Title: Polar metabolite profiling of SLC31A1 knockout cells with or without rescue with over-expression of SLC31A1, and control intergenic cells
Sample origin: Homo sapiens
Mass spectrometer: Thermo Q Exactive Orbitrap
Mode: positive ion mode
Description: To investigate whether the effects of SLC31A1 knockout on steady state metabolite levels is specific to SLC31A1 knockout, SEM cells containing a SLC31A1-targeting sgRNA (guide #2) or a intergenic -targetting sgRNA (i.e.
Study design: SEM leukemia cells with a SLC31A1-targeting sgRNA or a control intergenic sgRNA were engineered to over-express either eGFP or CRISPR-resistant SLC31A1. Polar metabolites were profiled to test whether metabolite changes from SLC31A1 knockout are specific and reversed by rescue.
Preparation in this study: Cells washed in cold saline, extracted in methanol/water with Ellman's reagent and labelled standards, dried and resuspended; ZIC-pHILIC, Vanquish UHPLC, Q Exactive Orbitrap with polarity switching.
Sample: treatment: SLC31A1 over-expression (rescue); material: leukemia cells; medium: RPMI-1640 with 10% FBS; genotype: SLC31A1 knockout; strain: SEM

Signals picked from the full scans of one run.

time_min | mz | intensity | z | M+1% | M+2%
9.58 | 172.060 | 7.0e5 | - | - | -
9.58 | 361.172 | 5.1e5 | - | - | -
9.58 | 177.025 | 3.8e5 | - | - | -
9.58 | 391.207 | 3.2e5 | - | - | -
9.58 | 196.108 | 3.2e5 | - | - | -
9.58 | 419.189 | 2.8e5 | - | - | -
9.58 | 104.067 | 2.5e5 | - | - | -
9.58 | 333.107 | 2.3e5 | - | - | -
9.60 | 101.060 | 1.5e6 | - | - | -
9.60 | 227.114 | 9.4e5 | - | - | -
9.60 | 128.071 | 6.2e5 | - | - | -
9.60 | 125.038 | 3.3e5 | - | - | -
9.60 | 104.075 | 3.1e5 | - | - | -
9.60 | 176.092 | 2.7e5 | - | - | -
9.60 | 193.133 | 2.0e5 | - | - | -
9.63 | 100.076 | 1.0e6 | - | - | -
9.63 | 267.098 | 4.5e5 | - | - | -
9.63 | 191.066 | 4.2e5 | - | - | -
9.63 | 213.122 | 4.2e5 | - | - | -
9.63 | 142.123 | 2.3e5 | - | - | -
9.66 | 90.091 | 3.4e6 | 1 | 6 | -
9.66 | 202.071 | 2.8e6 | 1 | 7 | -
9.66 | 189.087 | 1.8e6 | 1 | 7 | -
9.66 | 164.067 | 9.5e5 | - | - | -
9.66 | 162.076 | 6.7e5 | - | - | -
9.66 | 118.065 | 5.6e5 | - | - | -
9.66 | 233.149 | 5.3e5 | - | - | -
9.66 | 122.081 | 4.1e5 | - | - | -
9.66 | 377.050 | 3.2e5 | - | - | -
9.66 | 117.139 | 3.0e5 | - | - | -
9.66 | 96.081 | 2.9e5 | - | - | -
9.66 | 187.225 | 2.5e5 | - | - | -
9.66 | 445.979 | 2.1e5 | - | - | -
9.66 | 186.087 | 2.1e5 | - | - | -
9.68 | 266.123 | 3.4e6 | 1 | 10 | -
9.68 | 229.082 | 1.3e6 | - | - | -
9.68 | 81.045 | 1.1e6 | - | - | -
9.68 | 98.071 | 9.1e5 | - | - | -
9.68 | 175.071 | 9.0e5 | - | - | -
9.68 | 333.177 | 8.2e5 | - | - | -
